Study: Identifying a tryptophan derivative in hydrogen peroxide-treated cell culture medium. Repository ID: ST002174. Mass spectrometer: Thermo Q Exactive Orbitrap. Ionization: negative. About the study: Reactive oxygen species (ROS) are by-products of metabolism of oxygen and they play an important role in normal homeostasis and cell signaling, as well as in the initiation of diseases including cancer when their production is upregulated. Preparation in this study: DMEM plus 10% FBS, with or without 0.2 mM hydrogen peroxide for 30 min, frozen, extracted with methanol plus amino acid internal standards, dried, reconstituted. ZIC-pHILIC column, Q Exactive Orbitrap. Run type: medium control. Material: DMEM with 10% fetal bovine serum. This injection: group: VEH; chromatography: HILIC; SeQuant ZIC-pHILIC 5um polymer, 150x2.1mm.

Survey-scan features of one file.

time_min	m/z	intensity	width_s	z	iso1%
14.67	194.876	1.7e5	12	-	-
14.67	330.842	1.3e5	17	-	-
14.67	91.039	1.1e5	20	-	-
14.67	232.883	6.5e4	27	-	-
14.67	434.814	4.3e4	17	-	-
14.67	316.861	2.7e4	16	-	-
14.67	294.891	2.4e4	10	-	-
14.67	330.851	2.2e4	24	-	-
14.67	255.894	2.2e4	16	-	-
14.67	905.068	2.1e4	17	-	-
14.67	436.823	2.1e4	15	-	-
14.69	111.055	2.9e4	33	-	-
14.69	96.891	2.5e4	14	-	-
14.69	218.913	2.3e4	22	-	-
14.71	336.859	2.1e5	20	-	-
14.71	138.970	2.0e5	13	-	-
14.71	83.024	1.8e5	45	-	-
14.71	136.051	7.1e4	22	-	-
14.71	232.874	5.9e4	21	-	-
14.71	96.907	5.5e4	23	-	-
14.71	456.809	5.3e4	20	-	-
14.71	134.035	5.3e4	21	-	-
14.71	290.968	4.7e4	12	-	-
14.71	338.855	2.9e4	21	-	-
14.71	294.887	2.1e4	24	-	-
14.73	91.029	8.9e4	46	-	-
14.73	171.067	3.3e4	8	-	-
14.73	352.824	2.8e4	12	-	-
14.73	352.833	2.4e4	13	-	-
14.76	238.891	8.1e4	10	-	-
14.76	176.018	7.8e4	10	-	-
14.76	94.963	4.5e4	21	-	-
14.76	296.922	3.3e4	10	-	-
14.76	238.879	3.2e4	10	-	-
14.76	132.028	3.1e4	13	-	-
14.76	172.062	2.9e4	18	-	-
14.76	254.856	2.7e4	10	-	-
14.76	130.022	2.7e4	10	-	-
14.76	91.005	2.3e4	43	-	-
14.76	225.089	2.1e4	13	-	-
14.78	173.008	1.5e5	10	-	-
14.78	133.032	1.1e5	12	-	-
14.78	216.919	8.7e4	37	-	-
14.78	174.012	7.4e4	12	-	-
14.78	176.932	5.7e4	31	-	-
14.78	88.038	4.8e4	9	-	-
14.78	131.025	4.3e4	12	-	-
14.78	272.915	4.1e4	10	-	-
14.78	374.899	3.0e4	10	-	-
14.78	218.944	2.8e4	12	-	-
14.78	115.021	2.6e4	11	-	-
14.78	336.869	2.6e4	12	-	-
14.80	194.936	1.3e5	7	-	-
14.80	158.934	9.9e4	59	-	-
14.80	187.024	4.5e4	11	-	-
14.80	129.018	4.4e4	12	-	-
14.80	238.901	3.0e4	112	-	-
14.80	260.873	2.8e4	28	-	-
14.80	253.914	2.6e4	12	-	-
14.82	348.903	2.1e5	18	1	13
14.82	271.925	5.9e4	16	1	21
14.82	272.922	5.5e4	20	-	-
14.82	254.991	3.7e4	12	-	-
14.82	192.909	3.2e4	74	-	-
14.84	96.977	1.6e5	5	-	-
14.84	216.981	7.8e4	13	-	-
14.84	330.892	4.1e4	16	1	16
14.84	426.880	2.2e4	19	-	-
14.87	189.040	2.1e4	18	-	-
14.93	359.079	2.3e4	14	-	-
14.96	175.024	1.1e5	12	1	6
14.96	171.067	2.9e4	7	-	-
14.98	170.996	4.9e4	138	-	-
14.98	175.062	2.4e4	10	-	-
15.00	137.027	5.8e4	61	-	-
15.03	139.006	3.3e4	78	-	-
15.03	128.901	2.1e4	107	-	-
15.05	174.946	1.5e5	78	-	-
15.05	133.013	3.7e4	83	-	-
15.07	91.039	9.7e4	14	-	-
15.07	151.062	2.4e4	59	-	-
15.07	135.944	2.2e4	97	-	-
15.12	136.961	2.8e4	176	-	-
15.12	234.914	2.6e4	33	-	-
15.12	205.035	2.3e4	24	-	-
15.12	175.062	2.1e4	4	-	-
15.21	252.924	5.6e4	43	-	-
15.21	96.941	3.9e4	11	-	-
15.23	336.899	3.4e4	123	1	27
15.23	118.951	3.0e4	189	-	-
15.26	126.903	2.3e4	100	-	-
15.26	359.061	2.2e4	22	-	-
15.28	132.867	4.3e4	46	-	-
15.30	88.039	3.3e4	346	-	-
15.33	136.949	4.1e4	186	-	-
15.37	93.018	4.2e4	10	-	-
15.37	147.029	2.1e4	149	-	-
15.40	216.919	4.7e4	79	-	-
15.42	94.962	4.9e4	24	-	-
15.44	94.996	5.2e4	19	-	-
